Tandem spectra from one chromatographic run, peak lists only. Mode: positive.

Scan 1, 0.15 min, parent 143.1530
143.154|100
59.062|21
101.106|14
84.084|10
60.048|8
60.091|4
59.072|4
125.115|3

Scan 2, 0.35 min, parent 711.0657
338.030|100
336.033|52
340.027|36
444.030|27
446.027|19
285.029|14
177.032|13
499.026|12
497.030|12
391.029|11
283.033|10
179.029|9
442.033|7
393.026|5
389.033|4
287.026|3
658.027|3
551.029|3

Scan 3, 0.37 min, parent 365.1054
186.994|100
268.997|36
162.111|5
144.101|2
365.107|1
170.853|1

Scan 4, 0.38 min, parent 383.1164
300.947|100
136.940|87
218.943|80
284.972|58
202.969|40
120.966|10
285.975|6
365.155|3
186.995|3
268.998|2
203.972|2
368.004|2

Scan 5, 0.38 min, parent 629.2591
300.946|100
284.972|72
218.942|54
464.951|47
382.948|35
202.968|31
546.955|23
448.977|20
530.980|16
136.939|14
366.975|5
268.998|4
292.875|3
186.993|2
316.923|2
285.975|2
433.009|2
530.813|2

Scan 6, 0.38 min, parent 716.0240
300.946|100
284.972|86
464.951|67
628.956|58
218.942|43
448.978|35
202.969|34
382.948|32
546.955|29
530.981|27
629.311|17
366.975|15
136.939|11
292.876|8
268.998|8
316.920|5
294.875|5
276.903|5

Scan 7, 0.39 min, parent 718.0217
300.946|100
628.954|81
464.952|57
284.972|56
546.952|36
218.942|34
448.977|31
629.313|30
530.978|27
382.946|23
316.918|19
202.968|18
292.874|14
234.918|13
294.873|13
136.939|12
480.935|11
268.999|10

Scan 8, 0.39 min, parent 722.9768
628.960|100
300.946|90
464.953|61
284.971|56
546.951|45
218.941|39
316.920|31
294.874|27
530.978|26
292.874|26
382.949|24
448.973|24
629.312|21
542.881|19
136.940|18
558.849|17
202.971|16
234.918|14

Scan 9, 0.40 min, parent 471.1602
284.971|100
471.160|71
202.968|62
366.975|19
268.997|16
186.995|15
307.011|14
291.038|2
268.827|2
367.190|2
373.035|1
284.060|1

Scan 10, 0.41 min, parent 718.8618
292.874|100
554.856|60
456.880|54
471.159|44
276.900|42
538.881|41
652.830|40
300.943|37
316.918|36
718.862|36
472.853|33
218.942|27
294.872|26
556.851|23
284.972|20
234.915|18
440.906|16
480.925|15

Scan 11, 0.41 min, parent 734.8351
726.934|100
300.945|89
562.927|73
464.950|66
292.874|59
546.953|56
734.835|43
554.857|43
480.926|41
316.920|40
218.942|40
284.971|37
456.881|28
472.855|27
382.948|24
538.881|24
234.916|19
398.923|19

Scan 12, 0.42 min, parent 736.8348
292.875|100
726.932|97
734.837|84
562.927|79
300.945|78
554.858|72
464.950|62
546.955|58
736.840|52
316.921|52
480.929|51
456.883|47
556.855|43
538.886|35
636.864|34
294.873|34
218.942|32
398.923|32

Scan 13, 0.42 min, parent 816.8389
808.936|100
546.954|75
464.951|73
300.945|73
316.920|71
562.927|70
292.875|55
726.935|52
480.926|51
554.857|48
736.832|45
644.929|44
816.841|41
218.940|38
284.973|37
538.878|36
734.832|35
718.865|35

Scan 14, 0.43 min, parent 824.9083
824.908|100
300.945|64
562.926|60
480.923|52
546.953|50
316.919|50
464.950|49
644.931|42
808.938|39
726.932|38
816.838|34
292.875|26
218.941|25
660.903|24
554.862|22
284.971|21
456.878|19
382.950|18

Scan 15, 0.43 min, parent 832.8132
824.909|100
300.946|79
480.925|67
562.930|67
316.920|63
546.950|58
464.950|55
644.931|51
726.930|41
832.814|37
554.855|31
660.903|30
218.943|29
292.875|29
734.833|27
816.837|27
808.931|25
284.970|25

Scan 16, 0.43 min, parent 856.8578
856.860|100
316.920|80
480.925|75
578.902|75
824.911|65
562.927|56
300.946|50
758.883|47
496.899|47
464.951|42
660.901|41
676.880|40
832.814|38
398.922|33
594.876|32
292.875|30
644.934|26
218.943|25

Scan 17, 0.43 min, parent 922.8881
480.922|100
856.855|88
316.918|80
578.902|77
922.886|67
562.929|54
300.945|51
496.897|47
824.905|46
758.884|42
676.878|37
464.948|36
398.920|36
660.900|26
218.943|23
594.872|20
832.814|19
414.895|18

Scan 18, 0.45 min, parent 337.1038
136.939|100
202.968|96
284.971|59
337.104|40
218.940|36
138.938|20
285.092|10
186.990|8
284.991|7
238.914|6
225.030|4
140.938|3
135.001|2

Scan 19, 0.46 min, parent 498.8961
425.133|100
300.945|27
316.919|21
218.942|20
136.939|10
480.923|10
464.951|9
318.916|9
138.938|8
302.942|8
220.940|7
482.918|7
176.876|7
284.970|6
340.879|5
236.912|5
234.915|5
202.967|4

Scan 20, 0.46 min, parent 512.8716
425.132|100
316.918|33
300.944|29
136.939|26
218.942|22
234.915|14
318.916|13
480.922|11
332.893|9
176.875|9
400.919|8
138.938|8
236.914|8
220.940|8
160.901|7
464.950|7
284.971|6
414.893|5

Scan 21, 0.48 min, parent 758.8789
425.134|100
316.917|41
480.922|38
300.944|34
578.899|33
218.941|23
234.915|17
496.907|16
579.347|15
332.894|15
512.881|12
398.918|12
498.896|10
176.876|9
414.899|8
340.882|8
464.949|8
318.918|7

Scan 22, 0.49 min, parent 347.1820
347.180|100
319.094|90
136.939|83
138.937|66
236.910|39
303.026|29
319.212|25
220.940|25
329.015|15
319.135|15
189.163|12
176.874|11
318.914|10
218.946|4
133.100|3

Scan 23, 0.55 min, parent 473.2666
473.264|100
415.211|39
59.063|37
432.236|6
135.080|6
119.085|5
281.137|4
387.180|1
471.753|1
397.202|1
295.116|1

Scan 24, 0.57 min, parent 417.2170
415.211|100
119.085|52
120.088|13
417.217|9
121.092|5
135.080|5
133.065|3
281.138|3
117.069|2
115.053|2
397.208|1
295.119|1
414.229|1

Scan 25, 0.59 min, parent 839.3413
453.167|100
425.136|20
839.339|11
502.316|8
460.267|2
415.211|1

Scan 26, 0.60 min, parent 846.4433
415.210|100
432.236|63
846.438|46
119.085|14
281.138|13
135.080|5
453.166|5
397.200|3
295.117|3
413.887|2
425.136|2
839.337|2
416.243|2
430.855|1

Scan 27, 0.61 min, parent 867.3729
453.166|100
867.367|34
454.554|28
454.721|22
454.880|19
454.059|14
454.378|11
455.056|11
454.410|11
454.079|9
454.244|7
451.723|6
437.192|4
454.290|2
851.397|2
455.380|1
455.195|1

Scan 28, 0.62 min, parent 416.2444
119.085|100
120.089|64
135.080|7
136.083|5
117.069|2
133.064|2
282.142|1
91.055|1
115.054|1
118.072|1
134.067|1
296.119|1

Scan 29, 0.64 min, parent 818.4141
415.210|100
616.459|66
432.236|56
387.180|18
818.409|18
599.433|15
439.197|12
119.085|12
416.213|10
404.204|10
281.137|6
135.079|3
175.131|2
233.173|2
295.118|1
397.200|1
291.216|1
267.120|1

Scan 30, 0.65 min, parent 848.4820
416.214|100
415.210|72
417.217|60
433.240|53
432.236|37
434.243|35
119.085|13
281.136|5
120.088|5
282.140|4
135.079|3
616.460|2
818.408|2
283.142|1
295.116|1
387.179|1
136.083|1
398.203|1

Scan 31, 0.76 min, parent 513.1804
460.268|100
415.210|85
513.177|21
135.080|11
119.085|10
281.137|10
453.158|5
471.166|4
443.208|2
437.191|2
133.065|2
295.115|2
379.106|2
397.203|1
413.900|1
147.064|1
460.164|1
99.093|1

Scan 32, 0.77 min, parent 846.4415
415.209|100
432.236|48
846.440|23
119.085|10
281.138|8
135.080|3
460.267|2
397.199|2
295.116|2
413.886|1

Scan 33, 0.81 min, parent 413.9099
369.182|100
313.119|100
119.085|20
386.209|13
397.199|10
257.057|9
263.127|6
135.080|5
133.064|4
175.016|3
227.046|3
373.178|2
235.073|1
207.102|1
117.070|1
129.055|1

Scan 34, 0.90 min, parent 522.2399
449.149|100
393.086|34
522.237|12
337.023|9
509.206|4
260.992|4
466.175|2
453.144|2
505.219|1

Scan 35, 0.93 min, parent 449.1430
449.147|100
393.086|87
163.075|51
337.024|41
343.154|26
260.992|12
147.117|7
360.179|6
321.046|4
397.085|3
133.064|2
431.347|2
151.015|2
161.130|2
389.156|2
134.066|2
227.043|2
57.072|1

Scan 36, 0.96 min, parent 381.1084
230.247|100
163.074|53
381.112|20
212.239|7
343.226|4
343.210|2

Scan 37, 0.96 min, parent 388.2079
230.248|100
163.076|56
381.112|36
371.200|16
315.135|10
212.238|9
343.137|6
343.245|5
157.099|4
185.136|4
119.081|3
133.063|2
285.146|2
221.151|2
381.181|2
343.228|2
227.050|2
221.107|2

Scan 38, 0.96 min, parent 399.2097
230.247|100
163.074|63
388.212|45
381.106|38
371.198|37
343.135|35
119.084|32
315.137|22
388.278|11
175.014|9
147.078|9
381.169|6
135.077|6
145.099|6
129.072|5
157.107|5
343.241|5
174.094|5

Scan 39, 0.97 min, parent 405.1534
230.247|100
381.111|52
388.214|41
343.132|33
371.194|28
163.076|27
175.016|20
399.188|17
287.064|15
399.210|10
315.133|10
343.250|9
185.129|9
381.198|8
133.065|7
371.216|6
399.257|6
221.155|5

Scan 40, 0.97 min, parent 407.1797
230.246|100
407.183|91
343.129|56
381.109|53
388.210|42
163.076|26
371.195|24
405.169|23
315.134|22
133.062|20
349.093|19
175.015|17
371.218|14
343.220|14
399.191|13
405.239|11
399.322|10
293.026|8

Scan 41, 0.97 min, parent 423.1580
407.183|100
230.247|59
423.155|49
388.211|35
343.132|23
381.113|23
371.199|22
399.192|17
315.139|17
163.076|16
175.018|13
406.163|13
349.095|9
350.098|9
407.128|7
407.147|6
399.249|5
361.179|4

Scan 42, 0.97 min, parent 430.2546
133.064|100
407.180|64
423.156|53
251.127|40
230.248|32
88.113|30
388.213|19
343.131|19
399.195|12
385.199|10
371.201|9
315.140|9
407.121|8
381.206|7
405.158|7
350.096|6
423.216|5
381.112|5

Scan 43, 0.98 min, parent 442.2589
119.085|100
133.065|94
407.183|80
251.127|79
423.158|73
442.255|66
430.260|48
397.204|30
230.247|26
263.132|23
388.212|18
381.110|17
407.130|16
343.129|15
371.198|15
385.201|13
135.082|12
399.197|11

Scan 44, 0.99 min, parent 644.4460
230.247|100
502.315|64
473.265|55
515.312|40
644.449|20
442.257|20
457.257|19
515.376|19
455.165|16
407.180|14
263.129|10
439.249|10
161.130|10
430.260|9
261.109|8
455.252|7
397.198|6
423.152|6

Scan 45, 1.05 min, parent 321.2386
272.259|100
321.237|63
149.023|46
299.260|19
205.077|7
191.071|7
299.188|4
254.248|4
313.136|3
299.287|3
179.178|2
167.024|2
130.939|2
313.117|2
187.004|1

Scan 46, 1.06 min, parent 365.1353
321.239|100
365.133|91
272.255|88
327.084|33
149.023|27
299.256|18
205.083|15
163.076|10
344.315|9
233.050|9
254.244|8
164.080|8
317.200|7
191.068|7
187.000|7
296.168|5
296.195|5
145.081|5

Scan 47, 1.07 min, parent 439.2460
437.193|100
415.211|91
365.136|16
397.198|16
432.238|15
263.123|14
281.137|13
414.230|10
272.253|10
321.237|9
119.084|8
135.078|7
327.077|6
391.169|6
437.357|5
264.134|3
295.119|3
133.063|3

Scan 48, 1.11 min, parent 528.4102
528.413|100
488.356|82
471.330|41
467.368|36
511.389|33
488.300|29
484.383|27
415.213|23
493.384|20
371.227|19
449.361|18
359.204|17
133.085|17
177.113|12
431.352|11
327.199|9
413.338|7
277.214|7

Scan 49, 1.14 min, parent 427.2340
274.273|100
318.299|18
256.261|13
59.063|3
300.279|1
427.232|1

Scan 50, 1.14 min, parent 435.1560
274.273|100
435.154|31
318.299|31
256.263|17
427.237|14
418.228|13
319.058|12
301.229|11
345.263|8
283.856|7
274.169|7
119.082|6
427.124|6
257.053|6
318.111|5
274.984|5
265.254|5
317.289|4

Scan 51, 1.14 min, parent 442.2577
397.202|100
119.084|47
435.156|42
263.126|39
442.258|27
135.079|24
274.275|18
440.355|9
133.063|9
129.057|9
283.176|8
423.324|7
157.102|5
133.084|5
318.301|4
177.110|4
423.341|4
318.279|3

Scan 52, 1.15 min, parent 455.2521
397.199|100
59.062|79
263.127|53
435.154|50
442.256|23
440.357|19
283.177|16
135.079|16
423.332|13
133.065|10
274.275|10
455.249|10
207.100|8
159.117|5
149.098|5
395.932|5
119.086|5
217.121|5

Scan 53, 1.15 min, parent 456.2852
397.198|100
263.126|48
435.153|37
456.285|36
442.258|34
59.062|26
156.135|18
440.351|13
283.172|10
135.078|7
207.100|7
274.273|6
171.117|6
199.111|5
133.060|4
423.329|4
88.111|4
173.091|4

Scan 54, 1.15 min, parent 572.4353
494.321|100
184.072|40
397.202|15
456.287|9
476.315|6
572.436|5
435.156|5
263.127|4
455.254|4
442.255|3
494.238|2
440.359|2
423.336|2
124.999|2
441.340|2
311.254|1
156.137|1
494.274|1

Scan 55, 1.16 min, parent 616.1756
494.322|100
576.410|55
616.174|45
184.073|20
397.200|18
559.385|11
572.440|10
456.284|9
476.313|8
442.259|6
435.162|5
263.129|5
557.160|4
233.185|4
555.411|4
576.353|3
277.215|3
494.251|3

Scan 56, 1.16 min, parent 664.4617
494.321|100
620.433|86
616.175|86
576.408|54
664.461|42
603.408|20
397.202|14
559.379|14
184.072|12
557.165|12
456.286|12
476.318|11
435.155|10
616.462|8
442.252|7
572.427|7
133.085|7
277.217|6

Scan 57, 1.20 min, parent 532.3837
520.337|100
184.073|55
532.386|25
515.354|5
502.326|4
473.261|3
403.232|2
133.086|2
503.224|2
399.254|1
124.998|1
277.215|1
233.189|1

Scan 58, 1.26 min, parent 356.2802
149.023|100
279.094|16
133.065|14
195.018|13
191.073|12
219.056|11
195.051|10
189.128|10
209.078|9
237.062|7
145.099|7
177.045|7
309.249|6
205.087|6
57.072|5
227.125|5
119.086|4
237.100|4

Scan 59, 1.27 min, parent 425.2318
149.021|100
133.063|46
227.126|27
279.092|23
145.101|20
209.080|19
189.125|19
356.279|17
191.069|15
219.054|13
231.120|11
279.151|10
339.249|10
249.112|9
291.162|9
177.041|7
205.085|7
231.096|7

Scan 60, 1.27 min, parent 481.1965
465.223|100
481.196|37
405.164|36
149.024|23
425.341|14
133.064|11
279.091|11
209.083|10
279.157|10
205.084|9
291.157|7
219.055|7
231.103|6
227.130|5
237.062|5
227.159|5
177.008|4
425.282|4

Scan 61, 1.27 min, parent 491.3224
465.223|100
481.191|61
491.321|58
405.163|46
425.341|20
184.071|15
279.094|12
149.023|11
227.124|11
356.284|10
195.018|9
191.069|9
219.057|8
171.116|6
279.116|6
279.155|6
219.081|6
209.084|5

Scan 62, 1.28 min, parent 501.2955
59.063|100
465.220|69
481.195|64
491.320|55
501.296|39
405.165|30
491.373|18
184.074|17
227.124|11
456.256|11
279.162|10
219.056|9
291.156|9
279.237|8
119.084|8
425.339|7
465.173|7
279.098|7

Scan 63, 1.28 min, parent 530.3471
526.292|100
465.220|59
385.271|50
491.322|47
501.292|45
481.194|40
508.276|25
405.164|22
299.258|16
530.344|11
88.113|10
281.252|10
184.072|9
526.406|9
491.359|8
425.337|8
311.236|8
467.267|6

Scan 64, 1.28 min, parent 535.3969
526.288|100
465.220|46
385.271|44
481.198|43
501.292|40
491.321|37
535.402|36
299.256|16
530.346|16
339.248|16
465.242|15
491.366|14
405.174|13
508.284|12
530.400|11
279.116|10
281.247|9
317.273|9

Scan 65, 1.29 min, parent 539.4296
526.292|100
535.394|85
465.217|58
481.201|54
491.324|49
385.270|47
339.247|37
501.295|35
299.252|27
405.166|27
526.342|23
530.344|20
508.279|18
500.382|13
317.264|12
425.347|12
491.369|11
467.272|9

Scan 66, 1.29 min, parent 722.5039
566.318|100
507.246|41
722.500|37
586.449|20
526.293|12
535.396|11
491.320|7
465.224|7
481.194|6
501.287|5
705.477|5
530.338|5
415.251|5
617.175|4
339.252|4
177.112|3
539.354|3
133.084|3

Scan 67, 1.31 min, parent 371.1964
274.272|100
371.195|54
215.081|13
159.017|10
133.064|8
119.085|6
297.243|6
117.072|5
249.163|5
256.259|4
57.077|4
314.189|4
59.063|4
274.302|4
83.046|4
314.224|3
193.117|3
161.099|2

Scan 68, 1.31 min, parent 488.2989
482.323|100
184.072|53
371.198|51
133.064|51
274.273|49
249.112|42
488.295|30
119.085|17
231.100|13
135.079|10
415.214|9
309.168|9
464.311|9
279.176|8
291.158|7
177.126|7
471.314|7
482.201|6

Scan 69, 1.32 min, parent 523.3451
494.320|100
184.072|48
482.322|31
523.345|25
476.313|11
371.199|10
249.110|9
488.299|8
274.273|8
488.354|4
309.172|3
185.076|3
231.102|3
186.079|3
464.316|3
494.382|2
482.200|2
492.751|2

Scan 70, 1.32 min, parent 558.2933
558.293|100
494.322|50
523.347|21
499.217|18
184.072|14
482.320|11
371.201|4
488.301|4
249.110|3
476.309|3
104.108|3
274.272|2
186.075|2
185.073|2
309.166|1
415.207|1
471.274|1
471.327|1

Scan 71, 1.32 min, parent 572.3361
558.292|100
494.323|28
499.218|16
184.072|13
523.344|11
572.330|11
482.323|8
476.308|3
371.199|2
274.272|2
249.109|1
505.330|1
482.210|1
488.316|1
488.291|1
523.417|1
337.283|1

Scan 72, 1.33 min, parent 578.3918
520.338|100
558.292|94
184.072|34
494.321|27
499.219|16
572.333|13
578.391|12
523.348|11
482.320|7
502.330|5
451.163|4
561.272|4
488.301|3
371.199|2
518.687|2
476.309|2
104.106|2
505.334|2

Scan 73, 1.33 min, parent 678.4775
520.338|100
558.294|61
678.473|61
582.294|49
590.315|43
590.423|29
531.243|21
494.319|14
578.393|13
572.337|11
502.325|10
184.072|10
573.400|9
661.438|9
523.341|8
499.218|7
523.214|7
618.311|6

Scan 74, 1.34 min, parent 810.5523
520.337|100
678.475|80
558.293|57
582.295|50
810.552|35
590.322|33
590.422|21
531.248|18
572.327|16
494.322|16
618.176|13
618.302|10
523.223|10
661.436|10
184.072|10
499.216|9
502.324|8
247.206|7

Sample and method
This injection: run type: pooled QC
Title: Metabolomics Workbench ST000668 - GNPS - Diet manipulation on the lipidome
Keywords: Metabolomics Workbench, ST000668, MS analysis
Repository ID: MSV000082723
